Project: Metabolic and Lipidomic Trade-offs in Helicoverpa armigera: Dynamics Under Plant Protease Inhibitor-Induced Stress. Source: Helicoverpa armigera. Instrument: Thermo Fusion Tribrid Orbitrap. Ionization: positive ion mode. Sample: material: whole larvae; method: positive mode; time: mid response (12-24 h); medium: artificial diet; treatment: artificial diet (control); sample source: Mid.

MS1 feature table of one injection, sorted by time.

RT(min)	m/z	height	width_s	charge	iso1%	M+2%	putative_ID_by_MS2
14.47	806.724	8.3e6	10	1	45	-	TG 47:2, C50H92O6 [M+NH4]+
14.47	780.708	2.1e6	14	1	52	-	TG 45:1, C48H90O6 [M+NH4]+
14.50	700.628	1.8e8	9	1	45	10
14.50	858.755	7.1e7	10	1	61	19	TG 51:4, C54H96O6 [M+NH4]+
14.50	884.771	2.1e7	9	1	61	21
14.50	832.739	1.7e7	10	1	58	16	TG 49:3, C52H94O6 [M+NH4]+
14.50	683.601	1.6e7	9	1	47	-
14.50	705.582	4.6e6	9	1	45	-
14.50	703.626	2.3e6	12	-	-	-
14.50	727.638	2.0e6	9	1	53	-
14.50	863.710	1.7e6	7	1	45	-	C54H96O6 [M+Na]+
14.50	910.786	9.7e5	16	1	78	-	TG 55:6, C58H100O6 [M+NH4]+
14.53	794.723	9.1e6	9	1	52	16
14.53	921.830	4.0e6	14	1	25	-
14.53	694.671	1.7e6	12	1	48	-
14.53	768.707	1.7e6	10	1	50	-
14.56	846.754	1.1e8	14	1	56	-	TG 50:3, C53H96O6 [M+NH4]+
14.56	820.739	4.6e7	12	1	59	-
14.56	852.713	9.8e5	5	-	-	-
14.59	872.835	1.4e6	19	1	77	-
14.62	872.770	7.1e8	16	1	61	-
14.62	898.733	4.6e6	14	1	58	-
14.62	873.722	2.4e6	16	-	-	-
14.62	898.853	1.4e6	14	-	-	-
14.62	218.194	1.1e6	14	-	-	-
14.62	224.698	1.0e6	14	-	-	-
14.62	881.759	9.8e5	14	-	-	-
14.65	898.785	7.9e8	14	1	61	-	TG 54:5, C57H100O6 [M+NH4]+
14.65	902.797	5.9e6	12	1	15	-
14.65	946.844	2.1e6	16	1	50	-
14.65	872.706	1.7e6	12	-	-	-
14.65	224.695	1.6e6	14	2	19	-
14.65	218.191	1.4e6	14	2	23	-
14.65	855.744	9.3e5	12	-	-	-
14.68	903.740	8.5e6	18	1	61	-	C57H100O6 [M+Na]+
14.68	925.797	5.7e6	16	1	52	17
14.68	924.801	3.3e6	16	-	-	-
14.68	872.730	2.9e6	11	1	60	-
14.68	898.743	2.8e6	11	-	-	-
14.68	599.503	2.4e6	11	1	38	-
14.68	601.519	1.8e6	11	-	-	-	C39H70O5 [M+H-H2O]+
14.68	224.945	9.7e5	14	-	-	-
14.68	865.176	9.6e5	12	-	-	-
14.71	877.725	6.4e6	18	1	70	-
14.74	808.739	3.9e6	11	1	48	-
14.77	860.770	4.6e7	10	1	58	20
14.77	886.786	3.4e7	9	1	63	20
14.77	834.755	1.8e7	9	1	58	16	TG 49:2, C52H96O6 [M+NH4]+
14.77	912.801	3.9e6	9	1	63	-	TG 55:5, C58H102O6 [M+NH4]+
14.82	822.755	1.9e7	15	1	61	-
14.82	796.739	1.8e6	15	-	-	-	TG 46:0, C49H94O6 [M+NH4]+
14.85	874.850	1.9e6	12	-	-	-
14.88	874.786	7.9e8	15	1	59	-
14.88	900.801	5.0e8	17	1	61	-
14.88	848.770	1.1e8	17	1	58	-	TG 50:2, C53H98O6 [M+NH4]+
14.88	722.702	3.9e6	12	1	65	10
14.88	875.738	2.9e6	15	-	-	-
14.88	218.695	1.6e6	17	2	22	-
14.88	575.503	1.4e6	12	1	40	-	C37H68O5 [M+H-H2O]+
14.88	901.751	1.3e6	15	-	-	-
14.88	218.698	9.9e5	14	-	-	-
14.91	926.817	1.2e7	15	1	70	28	TG 56:5, C59H104O6 [M+NH4]+
14.91	874.746	4.1e6	14	1	39	-
14.91	880.744	4.1e6	19	-	-	-
14.91	906.760	2.9e6	17	-	-	-
14.91	874.721	2.0e6	17	1	53	-
14.91	601.519	1.7e6	15	1	59	-	C39H70O5 [M+H-H2O]+
14.91	900.733	1.1e6	19	-	-	-
14.91	225.198	9.4e5	19	-	-	-
14.94	797.742	1.1e6	17	-	-	-
15.02	888.801	3.3e7	10	1	60	19
15.02	862.786	2.5e7	10	1	58	16	TG 51:2, C54H100O6 [M+NH4]+
15.02	836.770	7.4e6	10	1	54	22	TG 49:1, C52H98O6 [M+NH4]+
15.02	879.740	6.8e6	17	-	-	-	C55H100O6 [M+Na]+
15.02	905.756	4.3e6	15	-	-	-
15.02	810.755	1.0e6	14	1	76	-
15.02	853.726	1.0e6	17	-	-	-	C53H98O6 [M+Na]+
15.05	914.817	1.1e7	10	1	69	-
15.05	1000.892	1.2e6	9	1	45	-
15.11	876.750	2.9e6	21	-	-	-
15.11	577.519	1.1e6	17	-	-	-	C37H69O4+
15.13	850.786	7.4e7	17	1	58	17
15.13	876.852	1.7e6	19	-	-	-
15.13	902.867	1.2e6	9	1	64	-
15.16	876.800	3.6e8	19	1	58	-	TG 52:2, C55H102O6 [M+NH4]+
15.16	902.816	2.4e8	17	1	61	-	TG 54:3, C57H104O6 [M+NH4]+
15.19	928.832	2.9e7	16	1	65	-
15.19	750.733	5.5e6	12	1	54	13
15.19	824.771	5.4e6	17	1	59	18
15.22	881.756	5.4e6	24	1	56	-	C55H102O6 [M+Na]+
15.22	907.772	3.5e6	23	1	60	-	C57H104O6 [M+Na]+
15.22	954.848	1.9e6	16	1	61	-	TG 58:5, C61H108O6 [M+NH4]+
15.25	855.741	1.2e6	31	-	-	-
15.28	864.802	1.0e7	14	1	61	19	TG 51:1, C54H102O6 [M+NH4]+
15.28	1002.905	1.0e6	14	1	68	-	C63H120NO7+
15.31	890.817	1.9e7	14	1	61	-	TG 53:2, C56H104O6 [M+NH4]+
15.31	916.832	1.2e7	14	1	66	-	TG 55:3, C58H106O6 [M+NH4]+
15.31	838.786	1.5e6	16	1	61	16	TG 49:0, C52H100O6 [M+NH4]+
15.34	942.848	1.9e6	12	1	63	-	TG 57:4, C60H108O6 [M+NH4]+
15.40	904.832	1.5e8	14	1	59	-	TG 54:2, C57H106O6 [M+NH4]+
15.40	878.816	1.4e8	14	1	54	16	TG 52:1, C55H104O6 [M+NH4]+
15.42	930.848	5.5e7	14	1	65	-
15.42	909.788	4.4e6	21	1	61	-	C57H106O6 [M+Na]+
15.42	853.806	3.7e6	12	1	34	6
15.42	883.772	3.1e6	21	-	-	-	C55H104O6 [M+Na]+
15.42	904.778	9.9e5	11	-	-	-
15.48	956.864	1.7e7	12	1	67	-	TG 58:4, C61H110O6 [M+NH4]+
15.48	778.765	5.3e6	12	1	55	15
15.54	918.848	9.9e6	13	1	65	-	TG 55:2, C58H108O6 [M+NH4]+
15.54	892.833	6.8e6	13	1	59	19	TG 53:1, C56H106O6 [M+NH4]+
15.54	884.776	1.8e6	23	1	31	-
15.54	935.804	1.5e6	20	1	62	-	C59H108NaO6+
15.54	982.880	1.3e6	11	1	74	-	TG 60:5, C63H112O6 [M+NH4]+
15.54	870.696	1.1e6	43	1	64	-	C50H96NO8P [M+H]+
15.57	944.864	4.0e6	14	1	62	-	TG 57:3, C60H110O6 [M+NH4]+
15.60	970.880	5.1e6	14	1	68	-	TG 59:4, C62H112O6 [M+NH4]+
15.69	906.847	2.9e7	14	1	57	18
15.69	1010.912	1.1e6	15	1	78	-	TG 62:5, C65H116O6 [M+NH4]+
15.72	932.864	4.1e7	15	1	63	-	TG 56:2, C59H110O6 [M+NH4]+
15.72	958.880	2.7e7	15	1	67	-	TG 58:3, C61H112O6 [M+NH4]+
15.72	937.819	3.1e6	18	-	-	-	C59H110O6 [M+Na]+
15.72	911.804	2.2e6	18	1	61	22
15.75	984.895	1.2e7	15	1	73	-	TG 60:4, C63H114O6 [M+NH4]+
15.78	806.796	4.8e6	13	1	56	16
15.78	989.851	1.1e6	15	1	66	-	C63H114O6 [M+Na]+
15.81	963.835	2.3e6	18	1	70	-	C61H112O6 [M+Na]+
15.81	938.823	1.8e6	18	-	-	-
15.84	972.895	9.1e6	11	1	68	-	TG 59:3, C62H114O6 [M+NH4]+
15.84	946.880	7.4e6	13	1	68	-	TG 57:2, C60H112O6 [M+NH4]+
15.84	920.864	4.2e6	13	1	64	22	TG 55:1, C58H110O6 [M+NH4]+
15.87	977.851	9.9e5	11	1	66	-
15.87	951.836	9.7e5	13	1	65	-
15.87	998.911	9.4e5	13	1	89	-	TG 61:4, C64H116O6 [M+NH4]+
15.97	934.880	1.7e7	13	1	61	20
15.97	939.835	1.8e6	16	1	64	22	C59H112O6 [M+Na]+
16.00	960.895	2.4e7	15	1	69	-	TG 58:2, C61H114O6 [M+NH4]+
16.03	986.911	1.5e7	13	1	73	-	TG 60:3, C63H116O6 [M+NH4]+
16.03	965.850	3.3e6	15	1	67	-	C61H114NaO6+
16.03	1012.927	2.1e6	18	1	92	38	TG 62:4, C65H118O6 [M+NH4]+
16.03	991.866	2.1e6	15	1	66	-	C63H116O6 [M+Na]+
16.09	834.827	4.3e6	15	1	60	19
16.15	974.911	3.9e6	16	1	68	-	TG 59:2, C62H116O6 [M+NH4]+
16.15	948.895	3.7e6	15	1	65	22	TG 57:1, C60H114O6 [M+NH4]+
16.15	1000.927	1.3e6	15	1	79	-	TG 61:3, C64H118O6 [M+NH4]+
16.30	962.911	1.3e7	13	1	66	23	TG 58:1, C61H116O6 [M+NH4]+
16.30	988.926	7.1e6	13	1	69	25
16.30	967.866	2.4e6	15	1	70	24
16.30	1014.943	2.3e6	15	1	77	-	TG 62:3, C65H120O6 [M+NH4]+
16.30	993.882	1.3e6	17	1	71	26	C63H118NaO6+
16.42	862.859	2.3e6	13	1	60	19
16.45	976.927	1.6e6	13	1	62	24	TG 59:1, C62H118O6 [M+NH4]+
16.64	990.942	1.6e6	13	1	65	23	TG 60:1, C63H120O6 [M+NH4]+
16.67	1016.958	1.2e6	15	1	73	-	TG 62:2, C65H122O6 [M+NH4]+
